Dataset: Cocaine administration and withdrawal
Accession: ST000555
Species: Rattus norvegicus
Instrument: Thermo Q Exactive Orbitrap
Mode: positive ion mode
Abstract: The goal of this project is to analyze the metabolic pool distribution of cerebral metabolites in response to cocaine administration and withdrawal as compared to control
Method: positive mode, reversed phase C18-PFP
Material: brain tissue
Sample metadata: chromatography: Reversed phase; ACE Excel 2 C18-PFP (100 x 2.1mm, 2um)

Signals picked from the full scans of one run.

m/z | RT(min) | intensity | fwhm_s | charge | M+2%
209.8 | 0.43 | 4.1e4 | 11 | - | -
154.6 | 0.51 | 1.1e5 | 3 | - | -
308.3 | 0.53 | 6.0e4 | 3 | - | -
204.2 | 0.53 | 3.6e4 | 5 | - | -
262.9 | 0.54 | 5.4e4 | 3 | - | -
231.0 | 0.54 | 4.4e4 | 3 | - | -
516.0 | 0.54 | 3.6e4 | 3 | - | -
142.5 | 0.54 | 3.3e4 | 5 | - | -
250.6 | 0.54 | 2.7e4 | 4 | - | -
134.2 | 0.55 | 9.6e4 | 3 | - | -
178.3 | 0.55 | 9.4e4 | 2 | - | -
247.9 | 0.55 | 7.8e4 | 3 | - | -
304.0 | 0.55 | 6.1e4 | 3 | - | -
249.9 | 0.55 | 5.1e4 | 4 | - | -
260.7 | 0.55 | 5.0e4 | 3 | - | -
415.6 | 0.55 | 4.0e4 | 3 | - | -
529.9 | 0.55 | 3.6e4 | 3 | - | -
306.6 | 0.55 | 3.1e4 | 3 | - | -
430.6 | 0.55 | 3.1e4 | 4 | - | -
471.8 | 0.55 | 3.0e4 | 2 | - | -
430.1 | 0.55 | 3.0e4 | 2 | - | -
332.5 | 0.55 | 2.8e4 | 3 | - | -
568.3 | 0.55 | 2.7e4 | 1 | - | -
423.4 | 0.55 | 2.6e4 | 4 | - | -
304.7 | 0.55 | 7.5e4 | 3 | - | -
161.1 | 0.55 | 5.2e4 | 5 | - | -
401.8 | 0.55 | 5.0e4 | 2 | - | -
208.7 | 0.55 | 4.7e4 | 3 | - | -
423.9 | 0.55 | 3.7e4 | 2 | - | -
263.9 | 0.55 | 3.1e4 | 3 | - | -
262.0 | 0.55 | 2.9e4 | 4 | - | -
417.8 | 0.55 | 2.8e4 | 3 | - | -
502.4 | 0.55 | 2.8e4 | 4 | - | -
256.0 | 0.55 | 2.7e4 | 2 | - | -
248.8 | 0.56 | 1.1e5 | 3 | - | -
120.2 | 0.56 | 1.1e5 | 4 | - | -
254.7 | 0.56 | 6.6e4 | 3 | - | -
531.2 | 0.56 | 4.9e4 | 3 | - | -
246.2 | 0.56 | 3.8e4 | 4 | - | -
467.0 | 0.56 | 3.5e4 | 2 | 1 | -
428.3 | 0.56 | 3.5e4 | 3 | - | -
610.2 | 0.56 | 3.5e4 | 2 | - | -
318.7 | 0.56 | 3.4e4 | 3 | - | -
438.6 | 0.56 | 3.2e4 | 3 | - | -
444.2 | 0.56 | 3.2e4 | 3 | - | -
634.0 | 0.56 | 3.1e4 | 5 | - | -
593.0 | 0.56 | 3.1e4 | 6 | - | -
624.0 | 0.56 | 3.1e4 | 3 | - | -
346.1 | 0.56 | 3.0e4 | 5 | - | -
86.3 | 0.56 | 2.9e4 | 3 | - | -
545.7 | 0.56 | 2.9e4 | 3 | - | -
614.4 | 0.56 | 2.8e4 | 1 | - | -
330.9 | 0.56 | 2.7e4 | 4 | - | -
282.8 | 0.56 | 2.6e4 | 3 | - | -
251.2 | 0.56 | 6.9e4 | 3 | - | -
400.5 | 0.56 | 5.6e4 | 3 | - | -
416.5 | 0.56 | 5.0e4 | 2 | - | -
253.1 | 0.56 | 3.9e4 | 3 | - | -
514.8 | 0.56 | 3.6e4 | 3 | - | -
557.1 | 0.56 | 3.5e4 | 2 | - | -
268.9 | 0.56 | 3.3e4 | 4 | - | -
559.5 | 0.56 | 3.0e4 | 2 | - | -
348.0 | 0.56 | 2.8e4 | 3 | - | -
443.6 | 0.56 | 2.8e4 | 4 | - | -
472.7 | 0.56 | 2.7e4 | 5 | - | -
265.0 | 0.57 | 7.6e4 | 4 | - | -
414.4 | 0.57 | 4.5e4 | 3 | - | -
414.9 | 0.57 | 3.7e4 | 3 | - | -
445.2 | 0.57 | 3.4e4 | 3 | - | -
437.8 | 0.57 | 3.3e4 | 3 | - | -
252.2 | 0.57 | 3.2e4 | 3 | - | -
543.8 | 0.57 | 2.7e4 | 4 | - | -
602.2 | 0.57 | 2.6e4 | 3 | - | -
529.5 | 0.57 | 2.6e4 | 3 | - | -
490.2 | 0.57 | 2.6e4 | 4 | - | -
265.3 | 0.58 | 6.2e4 | 2 | - | -
266.4 | 0.58 | 2.6e4 | 3 | - | -
215.1 | 0.59 | 6.0e4 | 2 | - | -
300.9 | 0.59 | 3.0e4 | 2 | - | -
112.2 | 0.59 | 2.7e4 | 4 | - | -
302.1 | 0.59 | 2.6e4 | 6 | - | -
446.8 | 0.60 | 3.2e4 | 6 | - | -
298.3 | 0.60 | 2.7e4 | 4 | - | -
694.8 | 0.60 | 2.6e4 | 2 | - | -
964.5 | 0.61 | 2.9e4 | 2 | - | -
442.7 | 0.61 | 7.3e4 | 3 | - | -
587.7 | 0.61 | 6.9e4 | 2 | - | -
746.6 | 0.61 | 5.5e4 | 4 | - | -
598.8 | 0.61 | 5.2e4 | 4 | 1 | -
698.7 | 0.61 | 5.2e4 | 3 | - | -
97.2 | 0.61 | 4.7e4 | 4 | - | -
530.3 | 0.61 | 4.1e4 | 5 | - | -
710.4 | 0.61 | 3.7e4 | 4 | - | -
81.2 | 0.61 | 3.4e4 | 3 | - | -
261.0 | 0.61 | 3.4e4 | 2 | - | -
618.8 | 0.61 | 3.1e4 | 3 | - | -
651.8 | 0.61 | 2.8e4 | 5 | - | -
704.9 | 0.61 | 2.7e4 | 4 | - | -
488.8 | 0.61 | 2.5e4 | 2 | - | -
578.7 | 0.62 | 1.1e5 | 3 | - | -
